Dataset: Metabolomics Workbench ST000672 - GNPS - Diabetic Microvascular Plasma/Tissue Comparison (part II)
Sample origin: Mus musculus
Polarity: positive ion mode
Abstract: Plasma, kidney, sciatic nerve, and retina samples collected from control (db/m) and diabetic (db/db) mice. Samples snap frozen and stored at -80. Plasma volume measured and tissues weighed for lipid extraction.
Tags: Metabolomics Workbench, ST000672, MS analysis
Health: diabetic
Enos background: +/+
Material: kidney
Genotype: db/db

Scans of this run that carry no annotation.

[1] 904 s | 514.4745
│ ProductMz │ Rel. Int. │
│ 88.114 │ 999 │
│ 89.117 │ 37 │
│ 102.129 │ 112 │
│ 116.142 │ 54 │
│ 133.082 │ 43 │
│ 189.016 │ 36 │
│ 289.968 │ 54 │
│ 301.133 │ 64 │
│ 327.205 │ 86 │
│ 328.203 │ 82 │
│ 329.201 │ 144 │
│ 371.159 │ 92 │
│ 399.210 │ 42 │
│ 413.265 │ 942 │
│ 431.195 │ 66 │
│ 454.198 │ 56 │
│ 454.237 │ 34 │
│ 454.268 │ 34 │
│ 497.276 │ 47 │
│ 497.333 │ 83 │
│ 497.448 │ 59 │
│ 514.481 │ 876 │

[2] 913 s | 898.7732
│ ProductMz │ Rel. Int. │
│ 337.272 │ 5 │
│ 551.508 │ 5 │
│ 575.499 │ 9 │
│ 577.512 │ 14 │
│ 599.500 │ 161 │
│ 600.504 │ 10 │
│ 601.516 │ 256 │
│ 603.532 │ 16 │
│ 625.511 │ 15 │
│ 813.512 │ 8 │
│ 863.758 │ 7 │
│ 881.753 │ 102 │
│ 895.904 │ 8 │
│ 898.777 │ 999 │

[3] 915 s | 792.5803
│ ProductMz │ Rel. Int. │
│ 184.073 │ 132 │
│ 519.434 │ 19 │
│ 521.465 │ 13 │
│ 547.483 │ 8 │
│ 549.481 │ 8 │
│ 651.528 │ 145 │
│ 749.479 │ 9 │
│ 749.516 │ 7 │
│ 792.576 │ 999 │

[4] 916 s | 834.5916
│ ProductMz │ Rel. Int. │
│ 184.072 │ 125 │
│ 207.993 │ 30 │
│ 283.054 │ 14 │
│ 524.370 │ 20 │
│ 535.469 │ 10 │
│ 537.485 │ 15 │
│ 537.538 │ 25 │
│ 549.476 │ 25 │
│ 561.498 │ 10 │
│ 561.514 │ 31 │
│ 563.511 │ 31 │
│ 575.506 │ 36 │
│ 577.505 │ 5 │
│ 627.530 │ 11 │
│ 649.516 │ 22 │
│ 651.511 │ 22 │
│ 775.515 │ 36 │
│ 775.584 │ 24 │
│ 816.534 │ 25 │
│ 831.986 │ 37 │
│ 834.596 │ 999 │

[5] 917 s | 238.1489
│ ProductMz │ Rel. Int. │
│ 84.081 │ 47 │
│ 87.043 │ 23 │
│ 88.113 │ 999 │
│ 95.022 │ 44 │
│ 98.976 │ 66 │
│ 112.052 │ 51 │
│ 113.037 │ 28 │
│ 127.086 │ 25 │
│ 151.083 │ 22 │
│ 153.086 │ 22 │
│ 154.048 │ 33 │
│ 154.096 │ 58 │
│ 155.077 │ 19 │
│ 164.077 │ 20 │
│ 179.081 │ 27 │
│ 179.164 │ 51 │
│ 196.106 │ 125 │
│ 196.144 │ 143 │
│ 210.187 │ 29 │
│ 220.056 │ 20 │
│ 221.104 │ 33 │
│ 221.150 │ 96 │

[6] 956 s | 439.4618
│ ProductMz │ Rel. Int. │
│ 59.064 │ 43 │
│ 84.082 │ 36 │
│ 88.114 │ 999 │
│ 89.116 │ 12 │
│ 102.129 │ 114 │
│ 335.175 │ 16 │
│ 338.206 │ 92 │
│ 352.203 │ 114 │
│ 352.234 │ 94 │
│ 352.355 │ 195 │
│ 379.169 │ 17 │
│ 379.182 │ 25 │
│ 379.218 │ 51 │
│ 379.253 │ 25 │
│ 398.303 │ 26 │
│ 422.355 │ 27 │
│ 439.459 │ 822 │

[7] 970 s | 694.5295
│ ProductMz │ Rel. Int. │
│ 407.255 │ 18 │
│ 579.532 │ 999 │
│ 694.532 │ 248 │

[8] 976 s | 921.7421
│ ProductMz │ Rel. Int. │
│ 311.243 │ 6 │
│ 575.499 │ 33 │
│ 576.505 │ 48 │
│ 623.500 │ 6 │
│ 624.505 │ 16 │
│ 648.506 │ 12 │
│ 777.589 │ 6 │
│ 836.665 │ 33 │
│ 904.718 │ 6 │
│ 904.750 │ 17 │
│ 921.737 │ 999 │

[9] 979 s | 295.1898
│ ProductMz │ Rel. Int. │
│ 84.081 │ 129 │
│ 88.113 │ 157 │
│ 133.103 │ 114 │
│ 161.098 │ 172 │
│ 162.100 │ 139 │
│ 175.113 │ 214 │
│ 193.122 │ 210 │
│ 194.089 │ 160 │
│ 194.125 │ 123 │
│ 199.029 │ 125 │
│ 201.049 │ 140 │
│ 208.151 │ 120 │
│ 212.053 │ 114 │
│ 212.138 │ 152 │
│ 212.173 │ 121 │
│ 221.118 │ 999 │
│ 222.119 │ 404 │
│ 235.134 │ 176 │
│ 239.126 │ 250 │
│ 253.156 │ 133 │
│ 253.170 │ 133 │
│ 278.178 │ 304 │

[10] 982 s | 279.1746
│ ProductMz │ Rel. Int. │
│ 54.989 │ 26 │
│ 88.114 │ 140 │
│ 98.977 │ 999 │
│ 121.030 │ 21 │
│ 149.024 │ 460 │
│ 158.012 │ 23 │
│ 158.997 │ 486 │
│ 159.033 │ 604 │
│ 173.052 │ 22 │
│ 177.007 │ 13 │
│ 177.043 │ 17 │
│ 201.046 │ 211 │
│ 205.085 │ 46 │
│ 218.941 │ 11 │
│ 219.018 │ 28 │
│ 219.054 │ 208 │
│ 219.090 │ 175 │

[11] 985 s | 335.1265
│ ProductMz │ Rel. Int. │
│ 88.114 │ 74 │
│ 104.994 │ 6 │
│ 107.967 │ 8 │
│ 149.023 │ 232 │
│ 192.112 │ 13 │
│ 205.086 │ 20 │
│ 205.916 │ 20 │
│ 215.038 │ 5 │
│ 223.095 │ 20 │
│ 252.128 │ 6 │
│ 256.961 │ 59 │
│ 274.974 │ 6 │
│ 275.132 │ 9 │
│ 290.896 │ 22 │
│ 335.125 │ 999 │

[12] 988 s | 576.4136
│ ProductMz │ Rel. Int. │
│ 88.114 │ 20 │
│ 89.064 │ 13 │
│ 102.129 │ 67 │
│ 133.082 │ 29 │
│ 133.092 │ 13 │
│ 165.093 │ 17 │
│ 177.113 │ 38 │
│ 186.160 │ 31 │
│ 233.191 │ 26 │
│ 277.220 │ 48 │
│ 321.245 │ 22 │
│ 413.283 │ 17 │
│ 427.315 │ 23 │
│ 447.273 │ 12 │
│ 472.094 │ 12 │
│ 496.410 │ 15 │
│ 515.167 │ 13 │
│ 516.193 │ 36 │
│ 558.188 │ 23 │
│ 559.269 │ 13 │
│ 559.385 │ 217 │
│ 576.409 │ 999 │

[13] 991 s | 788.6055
│ ProductMz │ Rel. Int. │
│ 184.073 │ 152 │
│ 185.075 │ 10 │
│ 397.292 │ 10 │
│ 398.291 │ 10 │
│ 603.530 │ 60 │
│ 647.499 │ 43 │
│ 729.475 │ 8 │
│ 745.475 │ 13 │
│ 788.610 │ 999 │

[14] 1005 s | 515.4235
│ ProductMz │ Rel. Int. │
│ 55.021 │ 74 │
│ 59.065 │ 35 │
│ 88.113 │ 966 │
│ 89.007 │ 77 │
│ 89.116 │ 119 │
│ 102.129 │ 502 │
│ 115.024 │ 82 │
│ 125.109 │ 161 │
│ 143.016 │ 944 │
│ 161.025 │ 46 │
│ 329.213 │ 999 │
│ 413.270 │ 220 │
│ 414.267 │ 239 │
│ 437.209 │ 340 │
│ 455.219 │ 510 │
│ 455.244 │ 87 │
│ 455.264 │ 39 │

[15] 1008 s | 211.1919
│ ProductMz │ Rel. Int. │
│ 88.113 │ 999 │
│ 105.037 │ 18 │
│ 126.063 │ 17 │
│ 127.055 │ 38 │
│ 127.956 │ 31 │
│ 129.056 │ 10 │
│ 149.061 │ 35 │
│ 151.085 │ 25 │
│ 169.098 │ 49 │
│ 169.115 │ 36 │
│ 169.966 │ 46 │
│ 211.194 │ 255 │

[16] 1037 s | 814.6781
│ ProductMz │ Rel. Int. │
│ 184.073 │ 192 │
│ 185.076 │ 25 │
│ 628.539 │ 8 │
│ 629.541 │ 61 │
│ 631.503 │ 29 │
│ 673.512 │ 12 │
│ 697.470 │ 5 │
│ 745.528 │ 6 │
│ 747.491 │ 6 │
│ 755.492 │ 114 │
│ 756.546 │ 17 │
│ 763.515 │ 7 │
│ 771.484 │ 6 │
│ 814.683 │ 999 │

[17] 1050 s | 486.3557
│ ProductMz │ Rel. Int. │
│ 59.065 │ 7 │
│ 88.113 │ 310 │
│ 269.111 │ 16 │
│ 469.422 │ 7 │
│ 486.355 │ 999 │

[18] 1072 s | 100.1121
│ ProductMz │ Rel. Int. │
│ 53.043 │ 37 │
│ 55.058 │ 999 │
│ 58.032 │ 12 │
│ 58.069 │ 16 │
│ 83.088 │ 825 │
│ 100.114 │ 981 │

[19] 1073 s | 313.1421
│ ProductMz │ Rel. Int. │
│ 59.063 │ 23 │
│ 65.041 │ 31 │
│ 84.082 │ 20 │
│ 88.113 │ 61 │
│ 91.055 │ 736 │
│ 128.034 │ 22 │
│ 141.104 │ 23 │
│ 149.024 │ 999 │
│ 164.919 │ 48 │
│ 183.102 │ 26 │
│ 205.087 │ 338 │
│ 222.120 │ 29 │
│ 226.157 │ 26 │
│ 239.070 │ 70 │
│ 249.891 │ 27 │
│ 271.134 │ 21 │
│ 295.155 │ 44 │
│ 295.202 │ 26 │
│ 296.165 │ 26 │
│ 296.194 │ 50 │
│ 296.217 │ 20 │
│ 313.143 │ 719 │

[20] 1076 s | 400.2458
│ ProductMz │ Rel. Int. │
│ 74.099 │ 21 │
│ 88.077 │ 14 │
│ 88.114 │ 999 │
│ 102.126 │ 15 │
│ 121.065 │ 29 │
│ 133.086 │ 23 │
│ 165.093 │ 25 │
│ 209.119 │ 28 │
│ 271.155 │ 207 │
│ 277.957 │ 10 │
│ 278.856 │ 15 │
│ 339.954 │ 11 │
│ 339.972 │ 23 │
│ 382.311 │ 18 │
│ 383.188 │ 15 │
│ 383.279 │ 249 │
│ 400.248 │ 618 │

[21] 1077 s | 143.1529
│ ProductMz │ Rel. Int. │
│ 59.063 │ 116 │
│ 84.083 │ 60 │
│ 101.108 │ 112 │
│ 102.093 │ 10 │
│ 143.155 │ 999 │

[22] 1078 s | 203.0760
│ ProductMz │ Rel. Int. │
│ 82.999 │ 999 │
│ 83.036 │ 13 │
│ 84.001 │ 23 │
│ 101.010 │ 758 │
│ 101.952 │ 56 │
│ 102.092 │ 46 │
│ 111.004 │ 43 │
│ 119.016 │ 21 │
│ 125.024 │ 30 │
│ 125.046 │ 16 │
│ 128.955 │ 38 │
│ 142.965 │ 14 │
│ 143.018 │ 164 │
│ 143.055 │ 954 │
│ 161.029 │ 15 │
│ 161.067 │ 113 │
│ 161.096 │ 40 │
│ 161.966 │ 12 │
│ 173.106 │ 16 │
│ 186.054 │ 39 │
│ 186.115 │ 29 │
│ 203.075 │ 106 │

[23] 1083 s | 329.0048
│ ProductMz │ Rel. Int. │
│ 59.063 │ 55 │
│ 84.083 │ 18 │
│ 88.112 │ 31 │
│ 98.984 │ 999 │
│ 102.129 │ 42 │
│ 123.047 │ 29 │
│ 174.993 │ 347 │
│ 176.988 │ 146 │
│ 251.000 │ 239 │
│ 252.998 │ 401 │
│ 255.118 │ 93 │
│ 310.806 │ 47 │
│ 312.198 │ 161 │
│ 329.006 │ 915 │

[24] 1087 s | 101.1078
│ ProductMz │ Rel. Int. │
│ 54.047 │ 5 │
│ 54.892 │ 5 │
│ 55.022 │ 5 │
│ 55.059 │ 66 │
│ 55.067 │ 21 │
│ 56.061 │ 88 │
│ 59.063 │ 388 │
│ 60.047 │ 17 │
│ 82.997 │ 13 │
│ 83.009 │ 7 │
│ 83.089 │ 7 │
│ 84.089 │ 158 │
│ 101.109 │ 999 │

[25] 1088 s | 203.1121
│ ProductMz │ Rel. Int. │
│ 83.000 │ 999 │
│ 83.997 │ 43 │
│ 98.977 │ 88 │
│ 101.009 │ 857 │
│ 101.030 │ 45 │
│ 101.952 │ 116 │
│ 102.095 │ 27 │
│ 105.073 │ 27 │
│ 111.004 │ 40 │
│ 119.022 │ 48 │
│ 124.024 │ 44 │
│ 125.018 │ 40 │
│ 131.052 │ 30 │
│ 142.037 │ 32 │
│ 142.980 │ 95 │
│ 143.019 │ 352 │
│ 143.056 │ 872 │
│ 158.082 │ 45 │
│ 161.027 │ 45 │
│ 161.065 │ 45 │
│ 186.118 │ 85 │
│ 203.114 │ 385 │

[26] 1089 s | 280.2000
│ ProductMz │ Rel. Int. │
│ 88.113 │ 87 │
│ 98.976 │ 999 │
│ 99.979 │ 298 │
│ 149.023 │ 118 │
│ 150.027 │ 167 │
│ 158.997 │ 411 │
│ 159.032 │ 375 │
│ 160.000 │ 262 │
│ 160.036 │ 366 │
│ 196.134 │ 67 │
│ 197.094 │ 64 │
│ 201.041 │ 103 │
│ 202.048 │ 226 │
│ 219.016 │ 76 │
│ 219.053 │ 90 │
│ 220.023 │ 76 │
│ 220.058 │ 280 │
│ 220.096 │ 188 │
│ 238.153 │ 162 │
│ 245.130 │ 62 │
│ 252.166 │ 72 │
│ 280.201 │ 442 │

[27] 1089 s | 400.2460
│ ProductMz │ Rel. Int. │
│ 88.078 │ 78 │
│ 88.113 │ 999 │
│ 121.064 │ 70 │
│ 165.090 │ 62 │
│ 177.121 │ 26 │
│ 216.954 │ 28 │
│ 219.928 │ 21 │
│ 233.193 │ 33 │
│ 238.944 │ 30 │
│ 240.978 │ 22 │
│ 256.964 │ 129 │
│ 257.966 │ 106 │
│ 271.155 │ 324 │
│ 280.937 │ 32 │
│ 280.968 │ 16 │
│ 296.002 │ 16 │
│ 338.976 │ 71 │
│ 339.970 │ 334 │
│ 383.254 │ 33 │
│ 383.281 │ 326 │
│ 383.308 │ 28 │
│ 400.250 │ 674 │

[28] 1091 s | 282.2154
│ ProductMz │ Rel. Int. │
│ 84.085 │ 86 │
│ 88.110 │ 88 │
│ 88.119 │ 75 │
│ 98.977 │ 80 │
│ 101.972 │ 146 │
│ 102.977 │ 122 │
│ 115.044 │ 114 │
│ 138.956 │ 105 │
│ 139.017 │ 63 │
│ 162.005 │ 334 │
│ 180.979 │ 999 │
│ 181.096 │ 299 │
│ 183.115 │ 72 │
│ 199.150 │ 63 │
│ 222.006 │ 80 │
│ 222.052 │ 99 │
│ 223.112 │ 206 │
│ 224.125 │ 80 │
│ 240.131 │ 103 │
│ 240.161 │ 62 │
│ 240.182 │ 138 │
│ 282.217 │ 866 │

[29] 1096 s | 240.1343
│ ProductMz │ Rel. Int. │
│ 84.086 │ 44 │
│ 85.042 │ 282 │
│ 127.086 │ 524 │
│ 128.052 │ 31 │
│ 141.071 │ 33 │
│ 149.022 │ 67 │
│ 157.095 │ 34 │
│ 157.982 │ 49 │
│ 164.079 │ 62 │
│ 180.982 │ 59 │
│ 181.098 │ 37 │
│ 181.126 │ 37 │
│ 195.119 │ 45 │
│ 198.094 │ 106 │
│ 198.127 │ 32 │
│ 198.155 │ 32 │
│ 205.111 │ 30 │
│ 221.994 │ 31 │
│ 223.113 │ 130 │
│ 223.152 │ 31 │
│ 223.160 │ 51 │
│ 240.138 │ 999 │

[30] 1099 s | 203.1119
│ ProductMz │ Rel. Int. │
│ 59.066 │ 27 │
│ 83.000 │ 999 │
│ 98.980 │ 25 │
│ 101.009 │ 885 │
│ 101.949 │ 74 │
│ 101.971 │ 22 │
│ 102.093 │ 37 │
│ 102.130 │ 20 │
│ 111.050 │ 32 │
│ 119.024 │ 60 │
│ 123.083 │ 22 │
│ 128.955 │ 23 │
│ 142.979 │ 52 │
│ 143.021 │ 252 │
│ 143.055 │ 950 │
│ 151.072 │ 29 │
│ 161.063 │ 80 │
│ 162.006 │ 21 │
│ 185.081 │ 25 │
│ 185.092 │ 45 │
│ 186.111 │ 43 │
│ 203.112 │ 315 │

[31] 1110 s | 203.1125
│ ProductMz │ Rel. Int. │
│ 83.000 │ 999 │
│ 84.000 │ 19 │
│ 101.009 │ 751 │
│ 101.950 │ 36 │
│ 101.974 │ 20 │
│ 102.096 │ 29 │
│ 111.005 │ 28 │
│ 119.020 │ 15 │
│ 125.025 │ 23 │
│ 143.019 │ 272 │
│ 143.056 │ 966 │
│ 161.066 │ 81 │
│ 161.967 │ 19 │
│ 168.105 │ 31 │
│ 186.117 │ 41 │
│ 203.113 │ 349 │

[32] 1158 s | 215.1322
│ ProductMz │ Rel. Int. │
│ 69.963 │ 94 │
│ 89.036 │ 177 │
│ 98.977 │ 168 │
│ 112.923 │ 469 │
│ 113.951 │ 898 │
│ 123.080 │ 104 │
│ 131.082 │ 333 │
│ 131.962 │ 173 │
│ 154.932 │ 649 │
│ 154.977 │ 778 │
│ 155.075 │ 59 │
│ 156.079 │ 170 │
│ 157.026 │ 94 │
│ 157.093 │ 71 │
│ 172.944 │ 111 │
│ 173.091 │ 204 │
│ 173.128 │ 791 │
│ 174.003 │ 167 │
│ 196.919 │ 79 │
│ 196.944 │ 198 │
│ 198.132 │ 496 │
│ 215.131 │ 999 │
